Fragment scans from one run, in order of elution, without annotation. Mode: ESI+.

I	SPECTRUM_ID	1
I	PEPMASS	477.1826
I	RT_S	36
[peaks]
    236.084 / 2
    242.097 / 3
    258.073 / 100
    259.077 / 10
    260.074 / 13
    276.077 / 19
    277.074 / 4
    294.084 / 6
    459.170 / 2
    477.178 / 5
$$$$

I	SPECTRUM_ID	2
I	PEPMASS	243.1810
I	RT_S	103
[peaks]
    85.029 / 100
    129.076 / 3
    144.101 / 12
    187.096 / 8
$$$$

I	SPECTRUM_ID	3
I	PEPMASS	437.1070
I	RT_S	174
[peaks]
    108.044 / 13
    124.086 / 25
    156.011 / 29
    180.043 / 3
    186.034 / 13
    198.055 / 5
    204.043 / 36
    205.045 / 4
    213.114 / 5
    279.091 / 61
    280.095 / 13
    281.085 / 4
    289.099 / 4
    298.066 / 11
    303.075 / 3
    307.068 / 5
    317.039 / 11
    335.049 / 43
    353.059 / 41
    371.068 / 100
    372.073 / 18
    375.061 / 4
$$$$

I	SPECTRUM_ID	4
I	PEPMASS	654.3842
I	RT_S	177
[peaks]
    129.102 / 17
    141.101 / 9
    169.096 / 14
    204.042 / 5
    226.154 / 30
    227.160 / 5
    242.184 / 5
    245.112 / 17
    270.180 / 4
    279.090 / 29
    280.095 / 4
    297.192 / 49
    298.195 / 10
    339.239 / 6
    358.198 / 5
    382.281 / 16
    392.263 / 8
    410.276 / 100
    411.280 / 26
    606.089 / 4
    611.090 / 5
    654.383 / 39
$$$$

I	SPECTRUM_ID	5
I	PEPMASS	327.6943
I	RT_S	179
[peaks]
    70.065 / 22
    84.042 / 4
    84.079 / 6
    86.098 / 8
    129.101 / 100
    130.051 / 6
    130.104 / 7
    139.088 / 5
    141.101 / 7
    148.061 / 5
    205.155 / 5
    208.143 / 6
    214.193 / 4
    224.177 / 7
    226.155 / 53
    227.106 / 8
    227.157 / 6
    245.112 / 43
    246.116 / 7
    254.151 / 7
    270.182 / 12
    311.246 / 9
$$$$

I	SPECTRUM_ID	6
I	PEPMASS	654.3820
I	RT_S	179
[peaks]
    129.101 / 15
    141.102 / 12
    169.097 / 17
    226.155 / 28
    227.157 / 5
    242.185 / 4
    245.113 / 21
    246.118 / 3
    270.177 / 3
    279.090 / 15
    279.182 / 7
    297.190 / 54
    298.195 / 10
    339.236 / 6
    358.194 / 4
    382.282 / 11
    392.267 / 10
    410.276 / 100
    411.279 / 21
    412.280 / 3
    611.095 / 5
    654.382 / 39
$$$$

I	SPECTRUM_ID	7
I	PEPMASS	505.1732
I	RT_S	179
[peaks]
    227.088 / 52
    228.091 / 5
    301.072 / 100
    302.075 / 17
    303.070 / 4
$$$$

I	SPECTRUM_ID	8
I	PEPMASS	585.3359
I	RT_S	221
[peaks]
    70.065 / 27
    86.097 / 6
    126.054 / 9
    129.101 / 32
    141.102 / 17
    169.097 / 17
    181.097 / 14
    195.111 / 5
    199.107 / 15
    209.093 / 13
    226.154 / 39
    227.101 / 16
    227.160 / 7
    245.112 / 100
    246.115 / 13
    252.136 / 5
    280.128 / 8
    297.193 / 6
    339.238 / 6
    510.807 / 5
    511.051 / 5
    562.003 / 6
$$$$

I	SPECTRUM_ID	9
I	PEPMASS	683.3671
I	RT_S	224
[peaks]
    129.101 / 11
    169.096 / 10
    183.146 / 21
    211.143 / 24
    213.086 / 8
    226.119 / 23
    226.154 / 16
    280.204 / 8
    308.195 / 21
    316.187 / 33
    339.202 / 22
    344.182 / 35
    345.182 / 8
    413.240 / 100
    414.243 / 19
    525.302 / 12
    525.781 / 11
    565.300 / 7
    569.290 / 11
    624.370 / 8
    625.365 / 7
    683.377 / 15
$$$$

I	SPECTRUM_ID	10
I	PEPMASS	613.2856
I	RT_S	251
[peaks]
    199.109 / 6
    297.162 / 3
    301.072 / 100
    302.073 / 15
    302.149 / 16
    303.067 / 6
    313.053 / 3
    335.034 / 25
    337.030 / 9
    611.323 / 41
$$$$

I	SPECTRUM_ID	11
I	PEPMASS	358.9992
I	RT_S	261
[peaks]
    90.034 / 4
    122.071 / 13
    123.081 / 10
    124.087 / 78
    125.089 / 5
    145.959 / 7
    147.957 / 9
    156.927 / 6
    169.959 / 8
    170.966 / 6
    171.957 / 13
    172.965 / 8
    185.954 / 34
    186.032 / 39
    187.953 / 47
    204.043 / 100
    205.049 / 5
    212.105 / 26
    233.920 / 20
    235.919 / 26
    357.002 / 11
    358.998 / 15
$$$$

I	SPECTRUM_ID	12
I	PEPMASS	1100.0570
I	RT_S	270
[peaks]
    216.096 / 37
    260.199 / 12
    300.152 / 21
    318.110 / 13
    328.159 / 23
    331.126 / 60
    385.133 / 13
    402.162 / 100
    403.166 / 23
    454.269 / 13
    487.250 / 18
    502.235 / 12
    515.251 / 47
    516.246 / 17
    805.931 / 59
    806.432 / 61
    806.935 / 30
    832.351 / 23
    833.352 / 12
    945.428 / 16
    1016.468 / 19
    1100.059 / 26
$$$$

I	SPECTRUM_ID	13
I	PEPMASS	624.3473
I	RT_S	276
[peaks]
    393.969 / 2
    475.993 / 2
    477.989 / 4
    540.006 / 11
    558.017 / 4
    622.029 / 100
$$$$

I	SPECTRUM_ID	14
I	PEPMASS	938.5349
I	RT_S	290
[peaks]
    70.065 / 7
    169.098 / 14
    169.130 / 8
    215.138 / 100
    216.140 / 9
    240.135 / 14
    266.147 / 8
    268.162 / 13
    311.173 / 21
    410.241 / 8
    424.255 / 9
    465.279 / 8
    512.269 / 8
    549.333 / 8
    563.320 / 7
    584.840 / 10
    585.344 / 8
    620.359 / 9
    735.408 / 8
    795.390 / 10
    929.548 / 17
    930.548 / 10
$$$$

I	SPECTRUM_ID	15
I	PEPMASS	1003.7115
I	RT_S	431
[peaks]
    104.107 / 20
    184.073 / 17
    480.345 / 73
    481.348 / 19
    482.361 / 100
    483.363 / 26
    484.367 / 4
    504.346 / 4
    522.356 / 98
    523.359 / 28
    524.362 / 5
    1001.694 / 18
    1003.709 / 20
$$$$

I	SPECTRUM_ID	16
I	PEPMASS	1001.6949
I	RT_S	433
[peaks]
    104.107 / 19
    184.073 / 29
    480.346 / 100
    481.349 / 24
    482.359 / 43
    483.364 / 11
    502.326 / 4
    504.343 / 6
    522.356 / 99
    523.359 / 30
    524.360 / 5
    544.338 / 3
    1001.695 / 19
$$$$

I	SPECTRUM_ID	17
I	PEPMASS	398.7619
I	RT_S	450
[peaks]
    86.097 / 16
    125.000 / 13
    159.044 / 6
    163.015 / 20
    181.025 / 6
    184.072 / 20
    198.967 / 6
    313.204 / 10
    319.195 / 40
    320.197 / 6
    321.207 / 6
    331.217 / 16
    337.204 / 100
    338.207 / 17
    339.221 / 37
    355.213 / 13
    356.215 / 5
    396.286 / 8
$$$$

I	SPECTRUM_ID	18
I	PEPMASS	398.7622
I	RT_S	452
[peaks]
    71.953 / 5
    86.098 / 8
    125.000 / 12
    163.015 / 24
    181.024 / 8
    184.071 / 14
    198.967 / 5
    216.976 / 8
    283.265 / 7
    313.214 / 6
    314.205 / 6
    319.194 / 37
    320.199 / 6
    321.209 / 7
    331.214 / 14
    337.204 / 100
    338.210 / 21
    339.222 / 29
    343.191 / 6
    355.217 / 10
    357.230 / 6
$$$$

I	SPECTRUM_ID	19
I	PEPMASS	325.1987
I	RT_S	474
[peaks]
    184.204 / 16
    186.221 / 83
    187.228 / 11
    309.262 / 9
    325.197 / 100
$$$$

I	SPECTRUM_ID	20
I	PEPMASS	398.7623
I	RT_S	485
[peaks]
    86.097 / 7
    98.985 / 4
    110.970 / 4
    124.999 / 11
    162.947 / 5
    163.014 / 17
    184.073 / 11
    313.205 / 8
    319.194 / 24
    320.199 / 5
    331.217 / 25
    337.205 / 100
    338.206 / 21
    339.216 / 10
    352.360 / 22
    353.359 / 6
    355.214 / 13
$$$$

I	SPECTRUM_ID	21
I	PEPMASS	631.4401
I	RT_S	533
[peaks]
    135.116 / 2
    184.070 / 3
    241.214 / 3
    311.202 / 2
    628.412 / 4
    628.540 / 2
    628.905 / 2
    631.439 / 100
$$$$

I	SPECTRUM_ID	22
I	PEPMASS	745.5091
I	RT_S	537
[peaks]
    184.073 / 100
    185.076 / 6
    603.535 / 25
    604.538 / 9
    605.543 / 3
    745.509 / 27
$$$$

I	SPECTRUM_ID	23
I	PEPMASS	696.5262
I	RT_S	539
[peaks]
    133.084 / 4
    135.117 / 2
    147.117 / 3
    163.145 / 2
    177.109 / 2
    184.072 / 34
    185.076 / 6
    279.269 / 3
    309.278 / 100
    310.282 / 24
    311.284 / 2
    335.258 / 22
    336.259 / 5
    337.272 / 6
    557.487 / 3
$$$$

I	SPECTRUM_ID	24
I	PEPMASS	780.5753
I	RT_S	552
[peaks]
    124.999 / 2
    146.981 / 7
    184.073 / 100
    185.075 / 5
    307.300 / 4
    387.289 / 21
    388.293 / 6
    389.305 / 13
    390.309 / 3
    392.292 / 6
    577.521 / 3
    599.501 / 4
    637.552 / 2
    721.474 / 2
    723.493 / 4
$$$$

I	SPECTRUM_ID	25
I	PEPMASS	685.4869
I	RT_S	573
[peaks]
    184.071 / 19
    337.279 / 8
    338.277 / 5
    685.486 / 100
$$$$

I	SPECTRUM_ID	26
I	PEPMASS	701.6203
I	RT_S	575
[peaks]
    105.070 / 3
    131.085 / 3
    184.073 / 100
    185.077 / 5
    266.284 / 3
    279.267 / 4
    313.274 / 4
    339.289 / 39
    340.292 / 8
    355.299 / 8
    356.305 / 2
    364.260 / 8
    367.302 / 3
    384.326 / 89
    385.329 / 25
    386.336 / 3
    401.352 / 41
    402.356 / 11
    561.524 / 3
    665.598 / 25
    666.601 / 12
    667.605 / 3
$$$$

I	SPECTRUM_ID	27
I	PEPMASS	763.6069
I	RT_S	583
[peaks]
    184.073 / 55
    185.076 / 3
    393.298 / 100
    394.301 / 25
    395.304 / 3
    760.586 / 2
$$$$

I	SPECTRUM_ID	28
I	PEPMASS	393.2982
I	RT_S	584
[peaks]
    149.023 / 15
    150.027 / 3
    184.071 / 6
    262.251 / 2
    281.175 / 10
    393.298 / 100
$$$$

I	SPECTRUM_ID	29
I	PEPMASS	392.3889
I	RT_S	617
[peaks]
    95.087 / 2
    128.140 / 4
    130.158 / 24
    131.160 / 3
    156.141 / 3
    184.169 / 2
    198.186 / 10
    212.200 / 6
    226.214 / 5
    240.232 / 3
    252.230 / 3
    254.248 / 5
    266.245 / 3
    268.264 / 5
    280.265 / 3
    282.279 / 3
    294.279 / 4
    296.300 / 2
    308.303 / 3
    310.310 / 4
    322.309 / 2
    392.389 / 100
$$$$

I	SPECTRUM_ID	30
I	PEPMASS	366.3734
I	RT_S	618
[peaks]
    83.086 / 56
    85.099 / 39
    95.086 / 50
    97.100 / 63
    100.076 / 72
    107.084 / 32
    109.101 / 55
    111.080 / 73
    114.091 / 58
    121.101 / 70
    123.117 / 32
    125.093 / 35
    135.117 / 71
    139.114 / 35
    142.123 / 40
    163.151 / 53
    184.072 / 60
    184.167 / 29
    212.197 / 32
    331.338 / 40
    349.343 / 56
    366.368 / 100
$$$$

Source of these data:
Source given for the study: food metagenome
MS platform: maXis
Preparation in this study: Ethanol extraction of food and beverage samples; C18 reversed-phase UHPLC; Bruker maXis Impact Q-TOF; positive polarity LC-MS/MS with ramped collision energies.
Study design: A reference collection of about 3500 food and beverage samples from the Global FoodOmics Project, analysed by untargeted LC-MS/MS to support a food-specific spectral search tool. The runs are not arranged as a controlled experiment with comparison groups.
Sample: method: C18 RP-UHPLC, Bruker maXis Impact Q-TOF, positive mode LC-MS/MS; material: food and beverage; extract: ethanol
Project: Global Foodomics dataset 3500
